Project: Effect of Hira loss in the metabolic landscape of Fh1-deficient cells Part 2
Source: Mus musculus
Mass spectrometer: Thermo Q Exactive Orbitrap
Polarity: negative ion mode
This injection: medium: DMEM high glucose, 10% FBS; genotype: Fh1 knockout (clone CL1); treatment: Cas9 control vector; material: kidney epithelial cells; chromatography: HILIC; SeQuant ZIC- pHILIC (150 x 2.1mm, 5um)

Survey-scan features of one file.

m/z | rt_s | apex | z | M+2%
118.051 | 588 | 4.2e6 | - | -
256.096 | 588 | 3.9e6 | 1 | -
197.022 | 588 | 3.0e6 | 1 | -
96.970 | 589 | 1.7e6 | - | -
334.126 | 590 | 3.3e6 | 1 | 3
94.981 | 590 | 1.8e6 | - | -
121.030 | 590 | 1.4e6 | - | -
154.062 | 591 | 3.6e7 | 1 | 1
115.077 | 593 | 3.8e6 | - | -
91.022 | 593 | 3.6e6 | - | -
161.057 | 595 | 1.6e6 | 1 | -
143.108 | 596 | 3.0e6 | - | -
93.035 | 596 | 2.3e6 | - | -
87.045 | 598 | 1.8e6 | - | -
117.019 | 599 | 1.2e6 | - | -
288.076 | 600 | 1.8e6 | 1 | 5
108.013 | 603 | 2.5e6 | 1 | 4
89.025 | 603 | 1.7e6 | - | -
166.054 | 606 | 5.8e6 | - | -
91.022 | 610 | 3.5e6 | - | -
215.033 | 611 | 5.5e6 | - | -
121.030 | 611 | 1.3e6 | - | -
145.054 | 614 | 1.3e6 | - | -
93.035 | 615 | 2.1e6 | - | -
129.092 | 615 | 1.5e6 | - | -
356.150 | 616 | 3.8e6 | 1 | 6
313.113 | 618 | 7.1e6 | - | -
145.067 | 618 | 1.8e6 | - | -
107.025 | 619 | 1.2e6 | - | -
98.025 | 619 | 1.2e6 | - | -
145.062 | 620 | 4.8e8 | 1 | 1
146.065 | 620 | 2.7e7 | 1 | 1
127.051 | 620 | 2.2e7 | 1 | -
128.035 | 620 | 1.4e7 | 1 | -
291.131 | 620 | 1.2e7 | 1 | 1
125.036 | 620 | 1.8e6 | - | -
96.970 | 623 | 1.9e6 | - | -
145.079 | 623 | 1.6e6 | - | -
243.028 | 623 | 1.3e6 | - | -
171.139 | 624 | 2.2e6 | - | -
101.061 | 625 | 8.9e6 | - | -
93.035 | 625 | 2.2e6 | - | -
131.046 | 628 | 7.4e6 | 1 | 1
87.045 | 630 | 1.7e6 | - | -
129.092 | 631 | 1.4e6 | - | -
166.054 | 635 | 4.7e6 | - | -
249.055 | 636 | 1.3e7 | 1 | 4
104.035 | 639 | 2.0e6 | - | -
664.119 | 641 | 1.4e7 | 1 | 6
74.025 | 641 | 3.9e6 | - | -
170.997 | 641 | 2.4e6 | 1 | 5
286.061 | 641 | 2.3e6 | 1 | 7
237.125 | 643 | 3.4e6 | 1 | 2
171.139 | 643 | 2.1e6 | - | -
94.981 | 643 | 1.8e6 | - | -
121.030 | 643 | 1.3e6 | - | -
346.056 | 644 | 3.6e6 | 1 | -
74.025 | 645 | 5.2e6 | 1 | -
93.035 | 645 | 2.2e6 | - | -
104.035 | 646 | 3.6e7 | 1 | 1
101.061 | 648 | 8.7e6 | - | -
143.108 | 649 | 3.1e6 | - | -
129.092 | 649 | 1.4e6 | - | -
306.077 | 650 | 2.7e8 | 1 | 4
613.161 | 650 | 1.0e7 | 1 | 10
662.103 | 650 | 7.0e6 | 1 | -
272.089 | 650 | 1.9e6 | 1 | -
540.054 | 650 | 1.8e6 | 1 | 2
218.067 | 651 | 1.2e6 | 1 | -
152.535 | 653 | 3.4e6 | 2 | -
115.077 | 654 | 3.5e6 | - | -
521.133 | 656 | 3.9e6 | 1 | 5
214.049 | 658 | 1.3e7 | 1 | 1
129.092 | 658 | 1.4e6 | - | -
146.046 | 659 | 1.3e8 | 1 | 1
128.035 | 659 | 1.2e7 | 1 | -
102.056 | 659 | 9.3e6 | 1 | -
231.062 | 664 | 1.2e7 | 1 | 1
302.100 | 665 | 1.8e6 | 1 | -
261.073 | 668 | 1.7e7 | 1 | 2
96.970 | 668 | 5.8e6 | - | -
89.025 | 668 | 1.7e6 | - | -
78.959 | 670 | 1.4e6 | - | -
102.056 | 671 | 1.4e6 | - | -
244.059 | 674 | 2.5e7 | 1 | 1
96.970 | 674 | 1.8e7 | - | -
182.059 | 674 | 1.4e7 | 1 | -
122.985 | 674 | 1.8e6 | 1 | -
152.012 | 674 | 1.7e6 | 1 | -
280.036 | 674 | 1.7e6 | 1 | -
168.043 | 674 | 1.4e6 | 1 | -
427.126 | 674 | 1.3e6 | 1 | 4
548.192 | 674 | 1.2e6 | 1 | 6
88.040 | 675 | 1.4e6 | - | -
132.030 | 676 | 2.6e7 | 1 | 1
101.061 | 676 | 8.8e6 | - | -
96.970 | 678 | 1.4e7 | - | -
115.077 | 679 | 3.7e6 | - | -
91.022 | 679 | 3.6e6 | - | -
129.092 | 679 | 1.4e6 | - | -
161.046 | 680 | 2.0e6 | - | -
87.045 | 681 | 1.7e6 | - | -
273.038 | 682 | 5.0e6 | 1 | 2
101.061 | 685 | 8.6e6 | - | -
121.030 | 685 | 1.3e6 | 1 | -
143.108 | 686 | 3.1e6 | - | -
129.092 | 686 | 1.5e6 | - | -
93.035 | 687 | 2.3e6 | - | -
134.047 | 690 | 1.7e6 | - | -
112.041 | 695 | 4.2e6 | 1 | -
190.018 | 695 | 3.2e6 | - | -
362.032 | 697 | 1.4e6 | 1 | -
478.091 | 699 | 1.2e6 | 1 | -
175.025 | 700 | 2.1e6 | 1 | -
171.006 | 703 | 8.4e6 | 1 | -
91.022 | 703 | 3.5e6 | - | -
229.083 | 703 | 2.6e6 | 1 | -
203.067 | 704 | 2.7e6 | 1 | 2
233.078 | 704 | 2.4e6 | 1 | -
146.046 | 704 | 2.1e6 | 1 | -
215.033 | 705 | 4.3e6 | 1 | 38
323.029 | 705 | 2.7e6 | 1 | -
179.056 | 706 | 4.9e7 | 1 | 1
359.120 | 706 | 7.9e6 | 1 | 3
367.105 | 706 | 3.5e6 | 1 | 2
271.105 | 706 | 3.2e6 | 1 | -
258.038 | 706 | 2.8e6 | 1 | -
161.046 | 706 | 1.8e6 | 1 | -
193.035 | 706 | 1.2e6 | 1 | -
117.019 | 708 | 7.5e7 | 1 | 1
118.023 | 708 | 3.1e6 | - | -
73.030 | 708 | 2.7e6 | 1 | -
294.050 | 708 | 1.7e6 | 1 | -
87.045 | 708 | 1.7e6 | - | -
277.033 | 708 | 1.6e6 | 1 | -
168.991 | 709 | 2.2e7 | 1 | 5
96.970 | 709 | 1.7e7 | - | -
147.030 | 709 | 6.0e6 | 1 | -
476.075 | 709 | 3.3e6 | 1 | -
246.968 | 709 | 2.6e6 | - | -
349.055 | 709 | 2.0e6 | - | -
313.045 | 709 | 1.9e6 | 1 | -
99.009 | 709 | 1.6e6 | 1 | -
392.566 | 709 | 1.4e6 | 2 | -
191.020 | 709 | 1.2e6 | - | -
338.989 | 711 | 2.0e7 | 1 | 2
606.075 | 714 | 6.9e7 | 1 | 5
302.534 | 714 | 1.9e6 | - | -
210.029 | 714 | 1.8e6 | 1 | -
628.057 | 715 | 1.6e6 | 1 | 6
129.092 | 719 | 1.4e6 | - | -
613.141 | 720 | 2.1e6 | 1 | 6
145.014 | 721 | 1.4e7 | 1 | 1
101.024 | 721 | 4.4e6 | 1 | -
229.012 | 724 | 2.6e6 | 1 | 2
101.061 | 725 | 8.3e6 | - | -
426.023 | 725 | 4.2e6 | 1 | 2
326.989 | 725 | 1.6e6 | - | -
121.030 | 725 | 1.2e6 | - | -
96.970 | 728 | 2.1e8 | - | -
254.913 | 729 | 1.6e6 | - | -
334.880 | 729 | 1.3e6 | - | -
174.947 | 729 | 1.3e6 | - | -
333.059 | 730 | 4.3e6 | 1 | -
96.970 | 731 | 4.4e8 | 1 | 1
194.946 | 731 | 3.4e8 | 1 | 2
176.936 | 731 | 1.6e8 | 1 | 1
292.923 | 731 | 1.1e8 | 1 | 2
78.959 | 731 | 3.6e7 | - | -
390.901 | 731 | 2.1e7 | 1 | 3
101.061 | 731 | 7.6e6 | - | -
488.877 | 731 | 6.3e6 | - | -
586.854 | 731 | 3.0e6 | - | -
684.831 | 731 | 1.4e6 | - | -
158.925 | 733 | 5.6e6 | - | -
129.092 | 733 | 1.4e6 | - | -
314.906 | 734 | 1.5e6 | - | -
96.979 | 734 | 1.4e6 | - | -
414.846 | 735 | 2.6e6 | - | -
89.024 | 735 | 1.6e6 | - | -
133.014 | 741 | 1.6e7 | 1 | 1
93.035 | 741 | 2.2e6 | - | -
512.823 | 743 | 3.6e6 | - | -
71.014 | 744 | 5.8e6 | 1 | -
212.981 | 744 | 2.2e6 | 1 | -
115.004 | 745 | 1.2e8 | 1 | 1
259.022 | 745 | 1.8e6 | 1 | -
128.035 | 746 | 3.0e6 | - | -
89.024 | 746 | 1.6e6 | - | -
412.883 | 754 | 1.8e6 | - | -
96.960 | 755 | 2.4e6 | - | -
89.024 | 755 | 1.5e6 | - | -
168.991 | 757 | 7.8e6 | 1 | -
266.968 | 757 | 2.7e6 | 1 | 3
96.970 | 759 | 4.6e7 | - | -
101.061 | 760 | 8.5e6 | - | -
143.108 | 760 | 3.0e6 | - | -
289.116 | 764 | 1.9e7 | 1 | 1
387.093 | 764 | 4.2e6 | 1 | 2
87.045 | 764 | 1.7e6 | - | -
